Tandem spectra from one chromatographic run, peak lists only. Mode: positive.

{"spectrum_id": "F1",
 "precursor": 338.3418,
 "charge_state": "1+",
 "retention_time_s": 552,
 "mz": [56.973, 59.039, 71.943, 97.066, 97.102, 104.919, 152.857, 192.034, 195.826, 256.910, 261.082, 279.091, 297.101, 299.361],
 "ab": [4, 5, 4, 4, 6, 4, 4, 4, 5, 5, 5, 100, 40, 4]}

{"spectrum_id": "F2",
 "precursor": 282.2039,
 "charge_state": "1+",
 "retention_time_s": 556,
 "mz": [134.098, 250.178, 251.183],
 "ab": [13, 100, 3]}

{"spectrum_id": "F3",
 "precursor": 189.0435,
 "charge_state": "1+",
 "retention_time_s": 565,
 "mz": [53.927, 84.960, 102.141, 104.039, 111.864, 167.035],
 "ab": [5, 100, 5, 5, 4, 6]}

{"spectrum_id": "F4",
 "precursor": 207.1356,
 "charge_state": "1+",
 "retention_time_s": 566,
 "mz": [52.921, 84.960, 114.949, 116.063, 116.973, 116.987, 117.981, 118.109, 119.009, 132.960, 146.968, 147.033, 154.939, 176.831],
 "ab": [4, 100, 7, 4, 6, 5, 7, 4, 4, 9, 6, 5, 4, 5]}

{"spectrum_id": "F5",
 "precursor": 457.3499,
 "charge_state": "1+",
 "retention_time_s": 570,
 "mz": [56.045, 60.958, 68.910, 122.083, 137.904, 196.895, 199.967, 228.084, 300.886, 384.796, 457.351],
 "ab": [4, 4, 4, 4, 4, 4, 4, 4, 4, 4, 100]}

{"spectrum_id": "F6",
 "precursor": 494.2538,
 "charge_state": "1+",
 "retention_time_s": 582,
 "mz": [80.050, 81.053, 90.977, 107.086, 119.086, 135.082, 437.195],
 "ab": [100, 2, 2, 2, 57, 13, 16]}

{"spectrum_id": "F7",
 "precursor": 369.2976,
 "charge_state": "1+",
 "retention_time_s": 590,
 "mz": [56.958, 63.940, 90.977, 175.848, 241.209, 247.947, 369.297],
 "ab": [14, 15, 31, 16, 16, 17, 100]}

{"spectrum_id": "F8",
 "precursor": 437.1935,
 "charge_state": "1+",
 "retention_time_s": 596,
 "mz": [90.977, 178.844, 203.221, 203.888, 303.121, 423.846, 437.198],
 "ab": [3, 1, 2, 2, 13, 2, 100]}

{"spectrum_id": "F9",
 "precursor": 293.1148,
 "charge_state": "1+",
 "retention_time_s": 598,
 "mz": [54.985, 66.958, 84.960, 142.188, 149.024, 273.771],
 "ab": [52, 53, 76, 60, 100, 59]}

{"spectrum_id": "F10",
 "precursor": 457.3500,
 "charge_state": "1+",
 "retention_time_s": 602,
 "mz": [138.951, 182.145, 422.457, 448.296, 457.350],
 "ab": [2, 3, 3, 3, 100]}

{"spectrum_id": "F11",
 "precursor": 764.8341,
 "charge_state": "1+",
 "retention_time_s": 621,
 "mz": [90.977, 98.874, 135.053, 158.089, 158.965, 220.935, 226.953, 288.922, 350.777, 438.357, 443.810, 543.575],
 "ab": [19, 4, 4, 4, 5, 44, 5, 100, 5, 4, 3, 5]}

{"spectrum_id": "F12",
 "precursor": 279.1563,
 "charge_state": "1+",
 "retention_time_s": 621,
 "mz": [69.955, 74.049, 80.949, 84.960, 103.879, 149.024, 150.028, 158.928, 168.825, 176.940, 186.924, 201.048, 203.904, 204.935, 219.057, 220.062, 232.930],
 "ab": [2, 2, 14, 17, 2, 100, 3, 20, 3, 15, 7, 11, 3, 12, 54, 3, 5]}

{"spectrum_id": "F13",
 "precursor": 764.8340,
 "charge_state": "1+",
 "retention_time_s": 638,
 "mz": [56.926, 77.999, 90.974, 90.977, 131.070, 158.965, 174.210, 220.935, 226.953, 288.922, 443.504, 567.554],
 "ab": [3, 3, 6, 17, 3, 14, 4, 39, 4, 100, 3, 4]}

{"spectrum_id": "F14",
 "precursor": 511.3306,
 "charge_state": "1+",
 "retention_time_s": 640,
 "mz": [90.977, 185.012, 199.027, 203.023, 217.038, 221.033, 325.169, 343.180, 344.184, 357.197, 361.191],
 "ab": [11, 30, 2, 100, 7, 33, 24, 82, 7, 7, 9]}

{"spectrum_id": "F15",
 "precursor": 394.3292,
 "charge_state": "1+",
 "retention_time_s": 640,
 "mz": [61.887, 70.964, 81.045, 107.892, 134.098, 291.807, 319.772],
 "ab": [55, 50, 52, 50, 100, 59, 56]}

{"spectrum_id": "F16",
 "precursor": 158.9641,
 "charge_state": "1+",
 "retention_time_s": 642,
 "mz": [84.960, 90.948, 102.971, 105.004, 108.959, 116.973, 116.987, 117.040, 120.981, 134.997, 138.992, 153.009],
 "ab": [100, 3, 56, 3, 2, 2, 8, 3, 52, 16, 6, 2]}

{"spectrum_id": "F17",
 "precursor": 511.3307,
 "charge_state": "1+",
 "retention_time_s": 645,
 "mz": [90.977, 167.002, 185.012, 203.023, 217.038, 221.034, 325.169, 343.179, 344.182, 357.195, 361.190],
 "ab": [4, 4, 33, 100, 7, 31, 22, 83, 6, 6, 10]}

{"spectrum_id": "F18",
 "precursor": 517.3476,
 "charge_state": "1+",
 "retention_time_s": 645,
 "mz": [73.040, 90.977, 217.194, 309.206, 449.361, 450.368, 493.343],
 "ab": [3, 20, 4, 14, 100, 17, 4]}

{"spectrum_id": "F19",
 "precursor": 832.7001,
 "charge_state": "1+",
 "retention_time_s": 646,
 "mz": [90.977, 220.936, 288.922, 360.324, 361.331, 406.329, 407.335, 449.363],
 "ab": [4, 10, 27, 100, 7, 57, 3, 7]}

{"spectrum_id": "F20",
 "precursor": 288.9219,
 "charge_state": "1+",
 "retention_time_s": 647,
 "mz": [71.387, 73.150, 90.977, 101.778, 121.769, 173.519, 173.528],
 "ab": [2, 2, 100, 2, 2, 47, 22]}

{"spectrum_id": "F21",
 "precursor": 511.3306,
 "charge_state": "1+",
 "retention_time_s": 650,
 "mz": [90.977, 167.002, 185.012, 203.023, 217.039, 221.034, 325.169, 343.180, 344.183, 357.195, 361.190],
 "ab": [6, 2, 37, 100, 6, 27, 25, 83, 6, 8, 8]}

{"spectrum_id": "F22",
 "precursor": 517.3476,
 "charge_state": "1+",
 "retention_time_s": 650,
 "mz": [81.021, 90.977, 229.760, 275.083, 309.205, 364.907, 398.777, 414.319, 438.904, 449.361, 450.366, 486.803],
 "ab": [4, 14, 5, 5, 8, 4, 4, 4, 5, 100, 15, 4]}

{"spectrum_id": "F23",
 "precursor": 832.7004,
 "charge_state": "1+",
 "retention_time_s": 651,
 "mz": [63.904, 89.921, 90.977, 159.844, 210.796, 220.936, 226.952, 262.097, 288.922, 319.356, 360.324, 361.329, 384.920, 384.952, 406.329, 575.287, 617.141, 681.791, 725.954],
 "ab": [3, 4, 5, 4, 4, 8, 5, 4, 41, 4, 100, 5, 5, 4, 42, 4, 5, 4, 4]}

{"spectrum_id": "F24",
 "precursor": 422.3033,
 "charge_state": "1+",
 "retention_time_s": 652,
 "mz": [70.986, 82.946, 90.977, 132.021, 156.860, 218.092, 221.153, 266.278, 302.173, 376.292, 392.286, 394.299],
 "ab": [10, 13, 21, 10, 11, 9, 13, 13, 10, 64, 13, 100]}

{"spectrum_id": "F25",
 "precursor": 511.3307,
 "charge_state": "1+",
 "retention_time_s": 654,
 "mz": [50.935, 90.977, 158.965, 185.012, 190.204, 203.023, 217.040, 220.936, 221.033, 232.253, 233.869, 263.985, 278.198, 325.169, 343.179, 357.197, 361.192, 378.378, 443.540, 460.443],
 "ab": [2, 14, 4, 30, 2, 100, 10, 4, 30, 2, 2, 2, 2, 26, 84, 4, 5, 3, 3, 2]}

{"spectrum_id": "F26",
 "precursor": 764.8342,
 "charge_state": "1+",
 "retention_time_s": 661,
 "mz": [90.977, 158.965, 220.935, 226.952, 228.064, 288.922, 308.259, 383.998, 418.884, 617.121],
 "ab": [22, 6, 44, 5, 4, 100, 4, 5, 4, 5]}

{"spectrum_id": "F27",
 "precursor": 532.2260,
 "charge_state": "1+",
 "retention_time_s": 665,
 "mz": [90.977, 90.981, 142.106, 161.896, 169.819, 191.121, 222.812, 344.827, 358.308, 360.327, 376.323, 384.865, 488.170, 520.798],
 "ab": [18, 7, 8, 7, 7, 8, 7, 7, 100, 15, 12, 9, 7, 7]}

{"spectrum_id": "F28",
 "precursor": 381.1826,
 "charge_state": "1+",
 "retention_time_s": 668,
 "mz": [90.977, 129.983, 136.047, 246.253],
 "ab": [100, 22, 19, 22]}

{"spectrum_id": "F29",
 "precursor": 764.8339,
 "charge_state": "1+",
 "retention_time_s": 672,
 "mz": [74.028, 75.088, 90.888, 90.978, 109.033, 153.105, 158.965, 220.935, 288.922, 384.904, 470.554],
 "ab": [4, 3, 3, 24, 4, 4, 6, 41, 100, 4, 3]}

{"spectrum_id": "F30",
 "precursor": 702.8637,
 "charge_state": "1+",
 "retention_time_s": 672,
 "mz": [90.977, 112.933, 158.964, 220.936, 226.952, 288.924, 375.920, 384.764, 424.862, 462.082, 510.444, 553.366, 614.643],
 "ab": [42, 5, 63, 7, 100, 7, 6, 6, 5, 6, 6, 6, 6]}

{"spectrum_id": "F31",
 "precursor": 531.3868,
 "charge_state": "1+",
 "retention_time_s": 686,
 "mz": [59.043, 353.323, 531.387],
 "ab": [4, 1, 100]}

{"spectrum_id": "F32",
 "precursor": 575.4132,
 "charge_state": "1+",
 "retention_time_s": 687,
 "mz": [60.997, 63.934, 72.965, 90.977, 116.926, 158.965, 179.817, 201.134, 217.136, 333.137, 384.766, 401.723, 506.576, 575.414],
 "ab": [1, 4, 1, 1, 1, 1, 1, 1, 1, 1, 1, 1, 1, 100]}

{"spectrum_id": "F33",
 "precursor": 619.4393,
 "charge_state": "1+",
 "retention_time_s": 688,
 "mz": [66.967, 69.060, 70.016, 90.977, 116.080, 148.007, 196.248, 220.936, 274.947, 281.761, 288.924, 357.150, 619.440],
 "ab": [2, 1, 1, 5, 1, 1, 1, 5, 1, 1, 2, 2, 100]}

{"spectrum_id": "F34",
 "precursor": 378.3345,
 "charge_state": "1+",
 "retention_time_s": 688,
 "mz": [73.081, 99.091, 127.993, 159.983, 170.004, 171.173, 173.999, 184.019, 188.014, 290.000, 344.895, 378.334],
 "ab": [13, 13, 23, 27, 16, 15, 55, 20, 29, 14, 15, 100]}

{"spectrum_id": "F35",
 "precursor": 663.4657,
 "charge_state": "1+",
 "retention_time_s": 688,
 "mz": [63.970, 74.075, 90.977, 106.976, 108.001, 154.011, 160.168, 177.921, 189.932, 215.144, 234.932, 243.948, 255.971, 331.866, 347.353, 395.018, 439.206, 456.499, 495.271, 579.078, 663.466],
 "ab": [2, 2, 4, 3, 3, 3, 3, 3, 3, 3, 2, 3, 3, 2, 3, 2, 4, 3, 4, 3, 100]}

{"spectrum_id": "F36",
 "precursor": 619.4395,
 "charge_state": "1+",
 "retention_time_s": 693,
 "mz": [60.026, 75.945, 90.977, 202.048, 220.935, 225.915, 282.904, 288.923, 475.771, 619.440],
 "ab": [2, 2, 6, 2, 9, 2, 2, 8, 2, 100]}

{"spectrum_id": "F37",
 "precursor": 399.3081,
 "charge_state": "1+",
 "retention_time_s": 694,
 "mz": [142.996, 149.941, 204.251, 302.354, 321.211, 339.224, 363.683, 399.309],
 "ab": [1, 1, 1, 1, 10, 6, 1, 100]}

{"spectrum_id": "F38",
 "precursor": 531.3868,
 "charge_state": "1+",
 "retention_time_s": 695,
 "mz": [59.043, 87.925, 90.977, 301.684, 332.118, 395.225, 442.768, 531.388],
 "ab": [3, 2, 2, 2, 3, 3, 3, 100]}

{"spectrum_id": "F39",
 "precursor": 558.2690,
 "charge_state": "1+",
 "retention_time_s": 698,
 "mz": [83.041, 86.948, 87.890, 90.977, 92.016, 100.038, 100.125, 128.038, 220.936, 316.840, 394.302],
 "ab": [5, 5, 5, 100, 6, 5, 5, 5, 9, 5, 7]}

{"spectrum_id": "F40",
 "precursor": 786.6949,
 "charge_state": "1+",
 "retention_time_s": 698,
 "mz": [68.996, 79.074, 85.003, 93.115, 190.168, 223.132, 309.206, 435.263, 449.360, 450.365],
 "ab": [5, 5, 5, 5, 5, 6, 8, 6, 100, 11]}

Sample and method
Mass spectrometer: Thermo Fusion
Material: metabolite standards
Run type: standard
Study: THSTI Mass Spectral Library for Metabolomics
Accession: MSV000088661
